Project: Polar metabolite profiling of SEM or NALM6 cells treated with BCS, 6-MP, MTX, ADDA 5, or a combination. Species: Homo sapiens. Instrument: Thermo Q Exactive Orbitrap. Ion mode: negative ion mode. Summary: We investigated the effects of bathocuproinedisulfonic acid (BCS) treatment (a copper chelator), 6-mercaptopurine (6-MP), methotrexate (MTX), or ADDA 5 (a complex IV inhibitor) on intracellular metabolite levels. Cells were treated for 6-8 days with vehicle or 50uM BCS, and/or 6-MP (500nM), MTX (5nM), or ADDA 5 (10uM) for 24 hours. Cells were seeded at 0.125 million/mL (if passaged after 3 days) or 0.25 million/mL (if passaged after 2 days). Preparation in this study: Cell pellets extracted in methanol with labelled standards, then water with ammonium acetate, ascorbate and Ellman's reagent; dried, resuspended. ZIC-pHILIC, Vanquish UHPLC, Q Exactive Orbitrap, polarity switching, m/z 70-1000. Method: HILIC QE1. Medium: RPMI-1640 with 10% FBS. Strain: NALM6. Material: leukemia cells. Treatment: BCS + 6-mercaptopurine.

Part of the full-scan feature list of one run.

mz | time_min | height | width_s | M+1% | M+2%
213.982 | 12.59 | 3.4e6 | 8 | 6 | -
347.026 | 12.59 | 2.1e6 | 7 | 14 | 3
127.004 | 12.59 | 1.3e6 | 8 | - | -
187.966 | 12.59 | 9.1e5 | 5 | - | -
136.041 | 12.59 | 8.8e5 | 20 | - | -
122.025 | 12.59 | 6.5e5 | 20 | - | -
191.020 | 12.59 | 6.2e5 | 5 | - | -
143.976 | 12.59 | 5.9e5 | 7 | - | -
155.000 | 12.59 | 5.1e5 | 15 | - | -
105.019 | 12.67 | 1.0e6 | 5 | - | -
73.017 | 12.67 | 6.9e5 | 7 | - | -
255.233 | 12.67 | 5.4e5 | 4 | 13 | -
306.986 | 12.70 | 2.2e6 | 4 | 15 | 8
347.026 | 12.70 | 2.2e6 | 5 | 16 | -
138.020 | 12.70 | 1.7e6 | 8 | - | -
169.992 | 12.70 | 1.5e6 | 26 | - | -
335.017 | 12.70 | 1.0e6 | 4 | - | -
361.042 | 12.70 | 9.3e5 | 5 | - | -
332.063 | 12.70 | 7.0e5 | 10 | 11 | -
366.971 | 12.70 | 6.3e5 | 5 | 17 | 9
257.982 | 12.70 | 5.6e5 | 5 | - | -
382.966 | 12.70 | 4.8e5 | 10 | - | -
94.981 | 12.78 | 4.6e6 | 12 | - | -
128.035 | 12.78 | 3.6e6 | 7 | - | -
135.030 | 12.78 | 3.0e6 | 7 | - | -
127.004 | 12.78 | 2.4e6 | 8 | 5 | -
88.988 | 12.78 | 1.9e6 | 7 | - | -
306.986 | 12.78 | 1.8e6 | 5 | - | -
147.030 | 12.78 | 1.8e6 | 7 | 6 | -
129.020 | 12.78 | 1.8e6 | 7 | 6 | -
105.019 | 12.78 | 1.6e6 | 5 | - | -
145.014 | 12.78 | 1.5e6 | 8 | - | -
138.020 | 12.78 | 1.2e6 | 5 | 5 | -
347.026 | 12.78 | 1.1e6 | 6 | - | -
106.996 | 12.78 | 1.0e6 | 5 | - | -
361.042 | 12.78 | 9.6e5 | 7 | - | -
335.017 | 12.78 | 9.5e5 | 5 | - | -
101.025 | 12.78 | 8.6e5 | 7 | - | -
111.009 | 12.78 | 8.6e5 | 7 | - | -
99.009 | 12.78 | 8.0e5 | 7 | - | -
88.004 | 12.78 | 7.1e5 | 7 | - | -
257.982 | 12.78 | 6.8e5 | 5 | - | -
103.004 | 12.78 | 6.7e5 | 7 | - | -
172.958 | 12.78 | 6.4e5 | 12 | - | -
110.025 | 12.78 | 6.4e5 | 7 | - | -
89.025 | 12.78 | 5.9e5 | 7 | - | -
73.017 | 12.78 | 5.9e5 | 3 | - | -
129.031 | 12.78 | 5.8e5 | 7 | - | -
75.009 | 12.78 | 5.5e5 | 7 | - | -
117.019 | 12.78 | 5.2e5 | 7 | - | -
166.015 | 12.78 | 4.6e5 | 7 | - | -
87.009 | 12.78 | 4.6e5 | 7 | - | -
337.042 | 12.81 | 4.9e5 | 5 | 10 | -
128.035 | 12.92 | 3.7e6 | 7 | - | -
306.986 | 12.92 | 1.5e6 | 3 | 13 | 10
335.017 | 12.92 | 9.6e5 | 3 | 14 | -
382.966 | 12.92 | 4.7e5 | 4 | - | -
94.981 | 13.00 | 5.5e6 | 12 | - | -
80.965 | 13.00 | 9.4e5 | 13 | - | -
117.019 | 13.00 | 7.4e5 | 13 | - | -
96.970 | 13.00 | 6.7e5 | 13 | - | -
116.983 | 13.00 | 6.5e5 | 13 | - | -
87.009 | 13.00 | 6.0e5 | 13 | - | -
175.025 | 13.03 | 3.2e6 | 13 | 6 | -
147.030 | 13.03 | 2.3e6 | 13 | 5 | 3
88.988 | 13.03 | 2.1e6 | 12 | - | -
127.004 | 13.03 | 1.8e6 | 12 | 6 | -
306.986 | 13.03 | 1.6e6 | 10 | 13 | 10
145.014 | 13.03 | 1.6e6 | 13 | - | -
111.009 | 13.03 | 1.1e6 | 13 | 6 | -
89.025 | 13.03 | 7.8e5 | 13 | - | -
191.020 | 13.03 | 7.1e5 | 13 | 6 | -
366.971 | 13.03 | 5.3e5 | 10 | 17 | 11
166.015 | 13.03 | 5.2e5 | 13 | - | -
213.982 | 13.05 | 2.8e6 | 13 | 7 | -
199.008 | 13.05 | 1.7e6 | 13 | 16 | -
105.019 | 13.11 | 1.9e6 | 13 | 4 | -
129.020 | 13.11 | 1.9e6 | 8 | - | -
115.004 | 13.11 | 1.1e6 | 12 | - | -
106.996 | 13.11 | 9.7e5 | 13 | 6 | -
101.025 | 13.11 | 8.3e5 | 7 | - | -
136.040 | 13.11 | 7.4e5 | 12 | - | -
103.004 | 13.11 | 7.3e5 | 7 | - | -
75.009 | 13.11 | 7.2e5 | 13 | - | -
172.958 | 13.11 | 6.9e5 | 13 | - | -
129.031 | 13.11 | 6.8e5 | 12 | - | -
123.999 | 13.11 | 6.5e5 | 10 | 6 | -
122.025 | 13.11 | 5.6e5 | 13 | - | -
255.233 | 13.11 | 4.6e5 | 10 | 19 | -
229.977 | 13.14 | 5.3e5 | 13 | - | -
257.982 | 13.21 | 5.0e6 | 3 | 12 | 19
306.986 | 13.21 | 3.6e6 | 3 | 14 | 9
364.991 | 13.21 | 1.9e6 | 3 | 16 | 10
295.986 | 13.21 | 1.1e6 | 3 | - | -
391.034 | 13.21 | 7.3e5 | 3 | - | -
319.012 | 13.21 | 6.2e5 | 3 | - | -
307.001 | 13.21 | 5.4e5 | 3 | - | -
290.968 | 13.21 | 4.9e5 | 3 | 2 | -
245.972 | 13.21 | 4.8e5 | 3 | - | -
320.063 | 13.24 | 4.2e6 | 6 | 12 | 2
135.030 | 13.24 | 3.8e6 | 8 | 4 | 11
302.052 | 13.24 | 2.6e6 | 6 | 10 | 2
106.996 | 13.24 | 1.2e6 | 7 | - | -
240.052 | 13.24 | 5.9e5 | 6 | 12 | -
165.041 | 13.24 | 5.5e5 | 8 | - | -
255.233 | 13.24 | 4.7e5 | 7 | 18 | -
289.021 | 13.27 | 4.4e6 | 7 | 11 | 2
128.035 | 13.27 | 4.3e6 | 8 | 5 | -
175.025 | 13.27 | 3.9e6 | 7 | 7 | 4
213.982 | 13.27 | 2.8e6 | 7 | 8 | -
147.030 | 13.27 | 2.6e6 | 5 | - | -
88.988 | 13.27 | 2.2e6 | 5 | - | -
129.019 | 13.27 | 2.1e6 | 7 | - | -
105.019 | 13.27 | 1.9e6 | 7 | - | -
169.992 | 13.27 | 1.7e6 | 8 | 5 | 3
138.020 | 13.27 | 1.6e6 | 8 | 7 | -
182.010 | 13.27 | 1.6e6 | 8 | 11 | -
145.014 | 13.27 | 1.5e6 | 7 | - | -
115.004 | 13.27 | 1.3e6 | 7 | - | -
127.004 | 13.27 | 1.3e6 | 7 | 5 | -
111.009 | 13.27 | 9.7e5 | 5 | - | -
99.009 | 13.27 | 8.6e5 | 5 | - | -
110.025 | 13.27 | 8.6e5 | 7 | - | -
73.017 | 13.27 | 8.1e5 | 3 | - | -
123.999 | 13.27 | 8.0e5 | 8 | 5 | -
172.958 | 13.27 | 7.9e5 | 7 | - | -
136.040 | 13.27 | 7.8e5 | 7 | - | -
122.025 | 13.27 | 6.1e5 | 7 | - | -
117.019 | 13.27 | 6.0e5 | 5 | - | -
229.977 | 13.27 | 5.8e5 | 6 | 8 | -
191.020 | 13.27 | 5.4e5 | 7 | - | -
185.987 | 13.27 | 5.1e5 | 7 | - | -
174.017 | 13.27 | 4.7e5 | 7 | - | -
304.996 | 13.30 | 1.5e6 | 4 | - | -
335.017 | 13.30 | 1.3e6 | 7 | 13 | 2
366.971 | 13.30 | 5.3e5 | 9 | - | -
382.966 | 13.30 | 5.0e5 | 8 | 17 | -
257.982 | 13.37 | 5.7e5 | 4 | - | -
94.981 | 13.46 | 5.7e6 | 7 | - | -
89.025 | 13.46 | 9.8e5 | 5 | - | -
166.015 | 13.46 | 8.1e5 | 7 | 13 | -
128.035 | 13.49 | 3.4e6 | 13 | - | -
147.030 | 13.49 | 2.0e6 | 8 | 5 | -
129.019 | 13.49 | 1.8e6 | 8 | 5 | -
88.988 | 13.49 | 1.8e6 | 8 | - | -
73.017 | 13.49 | 1.3e6 | 7 | - | -
115.004 | 13.49 | 1.3e6 | 8 | - | -
111.009 | 13.49 | 1.0e6 | 8 | - | -
99.009 | 13.49 | 9.7e5 | 7 | - | -
103.004 | 13.49 | 9.5e5 | 15 | - | -
88.004 | 13.49 | 8.6e5 | 8 | - | -
75.009 | 13.49 | 8.4e5 | 7 | - | -
129.031 | 13.49 | 7.3e5 | 7 | - | -
117.019 | 13.49 | 7.0e5 | 8 | - | -
87.009 | 13.49 | 6.6e5 | 7 | - | -
191.020 | 13.52 | 4.7e5 | 8 | - | -
306.986 | 13.60 | 1.5e6 | 10 | 14 | 8
174.017 | 13.60 | 5.3e5 | 15 | - | -
76.988 | 13.60 | 4.8e5 | 10 | - | -
154.015 | 13.63 | 6.0e6 | 10 | 6 | 1
94.981 | 13.63 | 4.3e6 | 7 | - | -
128.035 | 13.63 | 3.8e6 | 7 | - | -
175.025 | 13.63 | 3.1e6 | 13 | 7 | -
145.014 | 13.63 | 1.5e6 | 15 | 6 | -
335.017 | 13.63 | 1.1e6 | 10 | - | -
106.996 | 13.63 | 7.4e5 | 15 | 7 | -
75.009 | 13.63 | 7.3e5 | 10 | - | -
229.977 | 13.63 | 7.3e5 | 5 | 8 | 4
347.026 | 13.63 | 6.3e5 | 7 | - | -
335.008 | 13.63 | 6.1e5 | 7 | - | -
185.987 | 13.63 | 5.5e5 | 8 | 17 | -
96.970 | 13.63 | 4.6e5 | 7 | - | -
366.971 | 13.66 | 4.9e5 | 10 | 19 | 10
306.986 | 13.74 | 2.6e6 | 5 | 13 | 9
335.017 | 13.74 | 1.8e6 | 5 | 14 | 10
335.008 | 13.74 | 1.2e6 | 3 | 13 | 15
170.010 | 13.74 | 1.0e6 | 7 | - | -
123.999 | 13.74 | 9.6e5 | 7 | - | -
319.013 | 13.74 | 9.3e5 | 7 | 12 | 3
185.987 | 13.74 | 8.7e5 | 7 | - | -
347.026 | 13.74 | 7.9e5 | 4 | 12 | -
229.977 | 13.74 | 6.8e5 | 7 | - | -
366.971 | 13.74 | 6.7e5 | 6 | 17 | 10
255.233 | 13.74 | 5.3e5 | 5 | 16 | -
293.176 | 13.74 | 5.2e5 | 5 | 15 | -
138.020 | 13.77 | 1.9e6 | 7 | 8 | -
214.000 | 13.77 | 1.7e6 | 8 | - | -
172.958 | 13.77 | 1.0e6 | 7 | - | -
257.982 | 13.77 | 6.7e5 | 5 | 12 | 9
154.948 | 13.77 | 5.7e5 | 5 | - | -
73.017 | 13.88 | 1.0e6 | 8 | - | -
103.004 | 13.88 | 8.2e5 | 8 | - | -
229.977 | 13.88 | 5.2e5 | 2 | - | -
251.016 | 13.88 | 4.9e5 | 9 | - | -
173.105 | 13.98 | 2.7e6 | 11 | - | -
88.988 | 13.98 | 2.3e6 | 10 | - | -
105.019 | 13.98 | 1.9e6 | 8 | - | -
214.000 | 13.98 | 1.8e6 | 7 | 9 | -
257.982 | 13.98 | 1.1e6 | 3 | 13 | 15
111.009 | 13.98 | 1.0e6 | 15 | - | -
